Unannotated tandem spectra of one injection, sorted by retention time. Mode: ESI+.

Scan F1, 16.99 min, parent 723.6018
pic 59.0605 / 30; pic 145.1479 / 27; pic 157.0029 / 25; pic 206.0542 / 26; pic 604.1155 / 31; pic 720.0802 / 32; pic 723.5994 / 1000

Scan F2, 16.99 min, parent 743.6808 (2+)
pic 58.0652 / 354; pic 59.0605 / 1000; pic 72.7606 / 81; pic 88.6641 / 79; pic 102.9879 / 83; pic 105.0701 / 119; pic 118.5608 / 79; pic 172.0255 / 83; pic 268.0574 / 92; pic 311.7931 / 85; pic 384.3244 / 121; pic 385.3285 / 169; pic 386.3381 / 237; pic 387.3456 / 215; pic 402.3549 / 105; pic 545.7062 / 103; pic 768.5062 / 117

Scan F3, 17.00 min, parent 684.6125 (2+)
pic 51.0433 / 53; pic 69.4527 / 54; pic 81.0695 / 60; pic 91.9966 / 59; pic 100.1123 / 334; pic 105.0697 / 608; pic 106.0731 / 146; pic 117.0696 / 245; pic 118.0503 / 91; pic 121.0466 / 63; pic 122.0962 / 130; pic 131.0854 / 395; pic 132.0889 / 135; pic 145.1012 / 170; pic 152.3969 / 60; pic 247.3268 / 66; pic 331.4518 / 69; pic 355.2971 / 191; pic 356.3042 / 167; pic 365.2420 / 75; pic 365.3589 / 81; pic 366.3593 / 85; pic 381.3843 / 134; pic 382.3856 / 178; pic 383.3889 / 336; pic 384.3255 / 838; pic 384.3774 / 107; pic 384.3902 / 99; pic 385.3290 / 1000; pic 386.3423 / 315; pic 401.3519 / 180; pic 402.3552 / 256; pic 648.6382 / 364; pic 666.5965 / 82

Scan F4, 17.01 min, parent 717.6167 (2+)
pic 81.0700 / 49; pic 105.0697 / 831; pic 106.0732 / 115; pic 117.0697 / 144; pic 122.0960 / 111; pic 131.0854 / 210; pic 145.1010 / 69; pic 173.1324 / 41; pic 355.2993 / 104; pic 356.3014 / 44; pic 372.3252 / 95; pic 373.3304 / 53; pic 384.3253 / 582; pic 385.3286 / 542; pic 386.3412 / 672; pic 387.3444 / 1000; pic 399.3378 / 57; pic 400.3169 / 55; pic 401.3519 / 246; pic 402.3554 / 247; pic 403.3680 / 158; pic 404.3711 / 225; pic 417.3458 / 90; pic 668.6154 / 132

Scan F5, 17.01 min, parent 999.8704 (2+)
pic 73.0469 / 116; pic 73.7048 / 52; pic 91.0574 / 291; pic 105.0698 / 158; pic 117.0701 / 109; pic 131.0853 / 109; pic 138.9456 / 70; pic 167.0550 / 132; pic 215.1185 / 60; pic 223.0630 / 63; pic 225.0414 / 112; pic 248.6179 / 63; pic 285.0089 / 245; pic 299.0584 / 213; pic 354.4511 / 80; pic 355.0687 / 225; pic 355.2969 / 91; pic 356.0689 / 122; pic 359.0276 / 279; pic 360.0308 / 140; pic 367.4964 / 74; pic 384.3252 / 1000; pic 401.3537 / 480; pic 665.5918 / 175; pic 825.1771 / 67

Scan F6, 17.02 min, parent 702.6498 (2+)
pic 105.0697 / 567; pic 106.0732 / 62; pic 117.0697 / 192; pic 118.0730 / 47; pic 122.0962 / 81; pic 131.0854 / 272; pic 132.0888 / 60; pic 145.1010 / 103; pic 159.1169 / 44; pic 184.0727 / 49; pic 201.1637 / 49; pic 355.2991 / 149; pic 356.3027 / 131; pic 358.3100 / 497; pic 367.2982 / 49; pic 375.3367 / 112; pic 384.3255 / 1000; pic 385.3287 / 897; pic 386.3401 / 64; pic 401.3521 / 446; pic 402.3562 / 414; pic 639.5798 / 45; pic 666.5970 / 109

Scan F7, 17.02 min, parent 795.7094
pic 111.0915 / 1000

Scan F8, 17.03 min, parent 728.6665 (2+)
pic 91.9916 / 40; pic 105.0697 / 316; pic 117.0699 / 154; pic 122.0964 / 47; pic 131.0853 / 148; pic 145.1004 / 92; pic 355.2979 / 156; pic 367.2969 / 43; pic 382.3085 / 47; pic 384.3256 / 1000; pic 386.3421 / 203; pic 401.3518 / 429; pic 665.6004 / 98

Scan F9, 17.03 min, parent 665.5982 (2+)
pic 83.0853 / 60; pic 100.1119 / 981; pic 117.1385 / 197; pic 364.3564 / 230; pic 366.3724 / 240; pic 381.3833 / 987; pic 383.3989 / 1000; pic 647.6437 / 650

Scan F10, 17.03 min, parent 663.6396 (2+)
pic 76.8648 / 52; pic 91.9926 / 50; pic 98.6736 / 41; pic 100.1119 / 563; pic 114.9376 / 43; pic 117.1383 / 142; pic 217.8978 / 43; pic 263.1682 / 41; pic 333.1353 / 43; pic 360.5105 / 44; pic 364.3584 / 233; pic 379.3676 / 74; pic 381.3832 / 1000; pic 439.2022 / 154; pic 488.4326 / 43; pic 495.2628 / 183; pic 551.3310 / 69; pic 602.0428 / 46; pic 645.6272 / 374

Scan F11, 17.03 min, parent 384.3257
pic 59.0492 / 500; pic 64.8933 / 358; pic 99.8699 / 395; pic 103.0748 / 793; pic 112.9593 / 413; pic 134.0210 / 431; pic 278.0731 / 443; pic 280.6906 / 424; pic 351.4113 / 465; pic 384.3264 / 1000

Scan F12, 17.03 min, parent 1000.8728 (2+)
pic 73.0467 / 129; pic 74.7087 / 122; pic 80.7622 / 117; pic 91.0572 / 220; pic 103.5512 / 144; pic 105.0697 / 158; pic 116.0354 / 142; pic 117.0696 / 204; pic 131.0856 / 166; pic 230.4647 / 135; pic 243.2884 / 148; pic 247.8329 / 177; pic 356.0698 / 181; pic 357.0695 / 165; pic 359.0263 / 293; pic 384.3250 / 1000; pic 385.3287 / 586; pic 401.3513 / 625; pic 402.3536 / 319; pic 416.2651 / 182; pic 621.2310 / 164; pic 642.5969 / 167; pic 665.5955 / 190; pic 666.6060 / 228

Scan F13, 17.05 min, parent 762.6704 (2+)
pic 60.1799 / 173; pic 65.3379 / 171; pic 69.2474 / 173; pic 75.2185 / 165; pic 80.5070 / 198; pic 85.4943 / 188; pic 88.9163 / 195; pic 105.0697 / 850; pic 110.5654 / 172; pic 114.1439 / 193; pic 117.0697 / 269; pic 129.7443 / 203; pic 131.0852 / 278; pic 155.5436 / 224; pic 158.1620 / 210; pic 184.0735 / 361; pic 287.0410 / 213; pic 338.7861 / 233; pic 355.2987 / 249; pic 372.3243 / 320; pic 382.3073 / 335; pic 384.3251 / 1000; pic 385.3277 / 302; pic 386.3318 / 215; pic 401.3509 / 553; pic 402.3541 / 217; pic 403.3560 / 250; pic 417.3448 / 448; pic 663.5887 / 280

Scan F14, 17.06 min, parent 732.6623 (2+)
pic 105.0698 / 573; pic 106.0731 / 203; pic 117.0697 / 87; pic 122.0965 / 86; pic 131.0853 / 152; pic 132.0887 / 59; pic 145.1011 / 55; pic 146.1045 / 40; pic 355.2982 / 108; pic 356.3017 / 68; pic 357.3059 / 48; pic 384.3258 / 475; pic 385.3287 / 544; pic 386.3375 / 681; pic 387.3446 / 1000; pic 388.3479 / 615; pic 401.3523 / 217; pic 402.3550 / 269; pic 403.3616 / 238; pic 404.3710 / 211; pic 405.3727 / 150; pic 669.6203 / 163

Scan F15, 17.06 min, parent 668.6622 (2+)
pic 100.1118 / 415; pic 100.6261 / 43; pic 101.1152 / 181; pic 105.0697 / 1000; pic 106.0731 / 222; pic 117.0700 / 173; pic 117.0909 / 55; pic 117.1387 / 84; pic 118.1423 / 47; pic 122.0963 / 114; pic 131.0855 / 182; pic 132.0887 / 80; pic 220.4751 / 47; pic 227.1817 / 51; pic 249.5383 / 51; pic 267.8455 / 50; pic 332.5508 / 55; pic 366.3665 / 70; pic 367.3706 / 49; pic 368.3785 / 86; pic 382.3862 / 197; pic 383.3918 / 312; pic 384.3245 / 181; pic 384.3986 / 252; pic 385.3292 / 422; pic 385.4036 / 203; pic 386.3414 / 676; pic 386.4083 / 87; pic 387.3448 / 802; pic 402.3527 / 56; pic 650.6502 / 346

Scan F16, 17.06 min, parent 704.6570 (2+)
pic 59.8713 / 86; pic 63.1748 / 72; pic 83.1291 / 83; pic 90.1668 / 87; pic 102.5809 / 93; pic 105.0696 / 629; pic 106.0731 / 279; pic 117.0697 / 280; pic 121.0105 / 86; pic 122.0961 / 123; pic 130.0164 / 76; pic 131.0857 / 224; pic 132.0887 / 185; pic 157.1006 / 117; pic 169.6219 / 87; pic 184.0734 / 424; pic 204.6493 / 91; pic 356.3031 / 170; pic 357.3021 / 191; pic 358.3093 / 382; pic 359.3130 / 751; pic 360.3165 / 347; pic 376.3398 / 210; pic 377.3416 / 112; pic 384.3269 / 438; pic 385.3289 / 1000; pic 386.3318 / 965; pic 387.3362 / 397; pic 401.3500 / 195; pic 402.3558 / 602; pic 403.3582 / 544; pic 468.2184 / 94; pic 641.5876 / 154

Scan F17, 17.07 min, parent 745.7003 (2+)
pic 60.0558 / 98; pic 60.0809 / 259; pic 64.1455 / 41; pic 69.0698 / 47; pic 91.9978 / 84; pic 105.0698 / 692; pic 106.0732 / 119; pic 107.2920 / 45; pic 117.0695 / 165; pic 122.0961 / 188; pic 131.0856 / 179; pic 132.0888 / 66; pic 145.1009 / 119; pic 173.1329 / 48; pic 187.1487 / 54; pic 201.1631 / 53; pic 247.5234 / 43; pic 282.9072 / 42; pic 355.2991 / 126; pic 356.3033 / 67; pic 367.2985 / 62; pic 384.3250 / 960; pic 385.3288 / 615; pic 386.3411 / 842; pic 387.3445 / 1000; pic 401.3519 / 422; pic 402.3533 / 259; pic 403.3676 / 174; pic 404.3713 / 270; pic 418.3531 / 42; pic 466.7250 / 42; pic 582.0499 / 53; pic 658.9615 / 45; pic 668.6105 / 93; pic 683.6489 / 47; pic 757.8120 / 58

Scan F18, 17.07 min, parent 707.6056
pic 57.9224 / 13; pic 91.9971 / 26; pic 136.9700 / 16; pic 184.0738 / 26; pic 291.3413 / 16; pic 442.9614 / 18; pic 707.6050 / 1000

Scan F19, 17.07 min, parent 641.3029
pic 71.9874 / 549; pic 105.0694 / 943; pic 107.8849 / 493; pic 201.8757 / 520; pic 358.3091 / 1000

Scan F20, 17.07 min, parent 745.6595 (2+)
pic 54.3428 / 42; pic 60.0557 / 74; pic 60.0809 / 283; pic 91.9979 / 79; pic 103.2138 / 40; pic 105.0697 / 782; pic 106.0733 / 118; pic 117.0698 / 137; pic 122.0961 / 72; pic 131.0851 / 215; pic 143.0857 / 49; pic 145.1006 / 74; pic 145.2941 / 40; pic 159.1163 / 58; pic 184.0733 / 78; pic 215.1776 / 44; pic 238.6745 / 42; pic 243.2569 / 51; pic 355.2978 / 134; pic 384.3254 / 1000; pic 385.3284 / 615; pic 386.3401 / 808; pic 387.3443 / 991; pic 401.3510 / 465; pic 402.3558 / 291; pic 403.3693 / 234; pic 404.3697 / 250; pic 520.4947 / 50; pic 665.5959 / 90; pic 668.6171 / 160

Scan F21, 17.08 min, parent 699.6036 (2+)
pic 51.7563 / 74; pic 63.8671 / 97; pic 86.0115 / 98; pic 94.4733 / 103; pic 105.0699 / 771; pic 117.0699 / 245; pic 122.0961 / 196; pic 127.4143 / 98; pic 131.0855 / 236; pic 140.9273 / 99; pic 145.1009 / 168; pic 160.2826 / 99; pic 176.4620 / 105; pic 181.3536 / 102; pic 204.5849 / 101; pic 215.7186 / 146; pic 219.6252 / 131; pic 272.7102 / 130; pic 353.2836 / 154; pic 382.3085 / 376; pic 384.3243 / 1000; pic 399.3359 / 275; pic 400.3604 / 218; pic 401.3494 / 371; pic 417.3458 / 255

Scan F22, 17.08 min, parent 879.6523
pic 116.9679 / 402; pic 144.1015 / 60; pic 174.0464 / 42; pic 195.0359 / 1000; pic 639.1580 / 43; pic 656.7994 / 45; pic 795.3727 / 44

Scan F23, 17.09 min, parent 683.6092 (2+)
pic 83.0854 / 41; pic 100.1119 / 504; pic 101.1151 / 152; pic 105.0697 / 451; pic 117.0697 / 178; pic 117.1387 / 89; pic 122.0962 / 64; pic 131.0854 / 247; pic 143.0850 / 45; pic 145.1009 / 81; pic 355.2987 / 125; pic 364.3580 / 74; pic 365.3598 / 151; pic 366.3623 / 98; pic 367.2981 / 59; pic 381.3838 / 295; pic 382.3864 / 752; pic 383.3897 / 491; pic 384.3252 / 1000; pic 386.3400 / 105; pic 401.3513 / 316; pic 647.6347 / 704

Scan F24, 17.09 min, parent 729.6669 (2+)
pic 79.4951 / 42; pic 105.0697 / 500; pic 117.0695 / 230; pic 122.0963 / 118; pic 131.0855 / 225; pic 143.0853 / 48; pic 145.1009 / 137; pic 159.1163 / 55; pic 187.1490 / 48; pic 201.1629 / 49; pic 355.2973 / 173; pic 356.2994 / 56; pic 367.3004 / 69; pic 368.3057 / 66; pic 383.3246 / 68; pic 384.3255 / 1000; pic 385.3284 / 468; pic 386.3417 / 380; pic 387.3454 / 81; pic 401.3530 / 436; pic 402.3554 / 218; pic 403.3664 / 67; pic 412.3562 / 416; pic 429.3828 / 147; pic 599.4180 / 45; pic 666.5940 / 56; pic 667.6063 / 61; pic 693.6265 / 62

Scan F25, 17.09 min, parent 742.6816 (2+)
pic 54.5843 / 78; pic 58.0653 / 972; pic 67.9892 / 84; pic 71.4474 / 100; pic 91.9975 / 160; pic 105.0698 / 355; pic 117.0695 / 169; pic 131.0853 / 134; pic 176.5547 / 107; pic 184.7142 / 98; pic 190.9275 / 110; pic 202.7247 / 95; pic 272.8117 / 103; pic 348.1305 / 115; pic 384.3255 / 723; pic 386.3412 / 1000; pic 401.3508 / 413; pic 403.3645 / 211; pic 463.1216 / 111

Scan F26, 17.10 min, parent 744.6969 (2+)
pic 59.0606 / 69; pic 60.0558 / 70; pic 60.0808 / 146; pic 105.0698 / 430; pic 117.0697 / 58; pic 122.0962 / 74; pic 131.0853 / 107; pic 184.0727 / 48; pic 355.3002 / 104; pic 384.3254 / 609; pic 386.3410 / 1000; pic 401.3519 / 297; pic 403.3682 / 241; pic 667.6128 / 79

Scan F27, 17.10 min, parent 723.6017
pic 59.0605 / 39; pic 91.9910 / 38; pic 689.7979 / 19; pic 723.5990 / 1000

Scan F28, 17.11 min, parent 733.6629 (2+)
pic 55.8098 / 50; pic 66.0645 / 49; pic 105.0698 / 646; pic 106.0731 / 305; pic 117.0697 / 165; pic 118.0725 / 80; pic 120.9469 / 50; pic 121.1771 / 49; pic 122.0965 / 106; pic 129.8310 / 49; pic 131.0855 / 183; pic 132.0891 / 66; pic 142.5352 / 55; pic 145.1010 / 99; pic 195.9348 / 58; pic 214.8002 / 57; pic 290.2394 / 62; pic 323.3571 / 67; pic 355.2971 / 58; pic 356.3018 / 152; pic 378.7705 / 60; pic 384.3252 / 560; pic 385.3282 / 1000; pic 386.3340 / 595; pic 387.3432 / 976; pic 388.3480 / 966; pic 389.3511 / 354; pic 401.3516 / 241; pic 402.3548 / 465; pic 403.3584 / 288; pic 404.3660 / 250; pic 405.3733 / 206; pic 406.3804 / 62; pic 510.3004 / 61; pic 666.6008 / 130; pic 670.6175 / 107

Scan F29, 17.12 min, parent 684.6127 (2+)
pic 59.7185 / 51; pic 60.1418 / 48; pic 61.7248 / 62; pic 81.0701 / 70; pic 91.9975 / 135; pic 95.0860 / 66; pic 100.1118 / 185; pic 100.8841 / 60; pic 101.1157 / 68; pic 105.0697 / 507; pic 106.0728 / 136; pic 117.0695 / 205; pic 117.1384 / 100; pic 122.0960 / 100; pic 128.6069 / 87; pic 131.0855 / 349; pic 132.0891 / 95; pic 143.0855 / 78; pic 145.1010 / 139; pic 157.1008 / 75; pic 192.0888 / 65; pic 230.6739 / 62; pic 323.6204 / 68; pic 356.3013 / 136; pic 365.3599 / 87; pic 366.3647 / 119; pic 382.3872 / 216; pic 383.3912 / 351; pic 384.3249 / 635; pic 384.3934 / 152; pic 385.3290 / 1000; pic 386.3403 / 232; pic 401.3515 / 259; pic 402.3568 / 311; pic 453.7136 / 69; pic 648.6365 / 453

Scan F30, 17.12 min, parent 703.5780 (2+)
pic 86.0963 / 58; pic 105.0698 / 479; pic 106.0731 / 150; pic 117.0698 / 148; pic 118.0733 / 60; pic 122.0964 / 72; pic 131.0855 / 181; pic 132.0887 / 91; pic 145.1011 / 70; pic 184.0733 / 1000; pic 355.2975 / 104; pic 356.3027 / 123; pic 357.3045 / 58; pic 358.3101 / 387; pic 359.3129 / 388; pic 368.2993 / 48; pic 375.3360 / 80; pic 376.3398 / 107; pic 384.3252 / 465; pic 385.3287 / 938; pic 386.3322 / 497; pic 387.3433 / 51; pic 401.3516 / 206; pic 402.3553 / 441; pic 403.3579 / 196; pic 640.5814 / 76; pic 667.6048 / 120

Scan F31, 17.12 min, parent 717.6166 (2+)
pic 105.0698 / 797; pic 106.0732 / 133; pic 117.0696 / 123; pic 122.0962 / 111; pic 131.0856 / 154; pic 132.0885 / 42; pic 145.1014 / 74; pic 215.1802 / 41; pic 355.2975 / 103; pic 356.3022 / 92; pic 372.3251 / 89; pic 382.3093 / 52; pic 384.3257 / 620; pic 385.3289 / 592; pic 386.3410 / 750; pic 387.3444 / 1000; pic 401.3518 / 257; pic 402.3561 / 270; pic 403.3684 / 160; pic 404.3706 / 210; pic 417.3464 / 65; pic 668.6146 / 136

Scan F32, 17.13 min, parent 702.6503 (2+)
pic 95.0853 / 41; pic 105.0698 / 518; pic 106.0732 / 54; pic 117.0696 / 235; pic 118.0731 / 48; pic 122.0966 / 70; pic 131.0853 / 290; pic 132.0889 / 54; pic 145.1007 / 93; pic 159.1169 / 48; pic 201.1635 / 57; pic 355.2997 / 135; pic 356.3029 / 136; pic 358.3101 / 461; pic 367.2994 / 70; pic 368.3006 / 48; pic 375.3369 / 94; pic 384.3256 / 1000; pic 385.3287 / 987; pic 386.3389 / 69; pic 401.3524 / 432; pic 402.3559 / 466; pic 639.5774 / 41; pic 666.5994 / 117

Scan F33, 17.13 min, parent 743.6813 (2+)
pic 52.9402 / 45; pic 58.0653 / 458; pic 58.5660 / 44; pic 59.0605 / 1000; pic 59.6434 / 48; pic 70.0646 / 54; pic 72.9054 / 48; pic 78.8529 / 45; pic 81.3408 / 48; pic 85.7529 / 46; pic 88.7321 / 47; pic 104.4462 / 60; pic 105.0697 / 208; pic 117.0704 / 59; pic 119.0036 / 60; pic 149.6499 / 53; pic 153.2555 / 54; pic 384.3245 / 189; pic 385.3268 / 177; pic 386.3410 / 246; pic 387.3445 / 216; pic 402.3577 / 73; pic 485.1344 / 71; pic 549.9565 / 64; pic 659.3329 / 56; pic 697.3494 / 65

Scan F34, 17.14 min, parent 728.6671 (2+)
pic 95.0854 / 48; pic 105.0697 / 296; pic 117.0697 / 112; pic 122.0963 / 43; pic 131.0856 / 115; pic 145.1015 / 66; pic 187.1481 / 42; pic 355.2997 / 141; pic 384.3254 / 1000; pic 386.3417 / 215; pic 401.3516 / 406; pic 417.3487 / 42; pic 665.5943 / 97

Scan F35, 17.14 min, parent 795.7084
pic 111.0916 / 1000

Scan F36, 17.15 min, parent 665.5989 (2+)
pic 100.1120 / 958; pic 117.1384 / 209; pic 364.3571 / 220; pic 366.3723 / 262; pic 381.3834 / 906; pic 383.3990 / 1000; pic 647.6438 / 631

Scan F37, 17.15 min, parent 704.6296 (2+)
pic 86.0964 / 90; pic 105.0696 / 95; pic 106.0732 / 48; pic 184.0733 / 1000; pic 185.0769 / 136; pic 358.3103 / 41; pic 359.3127 / 68; pic 360.3160 / 46; pic 384.3256 / 43; pic 385.3279 / 121; pic 386.3319 / 110; pic 387.3378 / 52; pic 402.3549 / 60; pic 403.3581 / 88; pic 704.6377 / 110

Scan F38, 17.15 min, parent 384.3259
pic 59.0492 / 822; pic 73.0282 / 666; pic 102.8714 / 388; pic 103.0751 / 644; pic 111.0739 / 422; pic 117.0911 / 404; pic 141.0707 / 433; pic 188.7924 / 414; pic 320.2744 / 482; pic 384.3250 / 1000

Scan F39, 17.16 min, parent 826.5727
pic 86.0963 / 55; pic 184.0732 / 1000

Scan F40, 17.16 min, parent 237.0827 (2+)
pic 116.9678 / 1000; pic 134.9783 / 99; pic 152.9889 / 40; pic 195.0359 / 458

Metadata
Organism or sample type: Homo sapiens
MS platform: Thermo Q Exactive Orbitrap
Method: reversed phase C30, positive mode
Material: lung cancer cells
Genotype: wild type
Strain: A549
Time: 24 hours
Treatment: 13C3 serine tracer
Project: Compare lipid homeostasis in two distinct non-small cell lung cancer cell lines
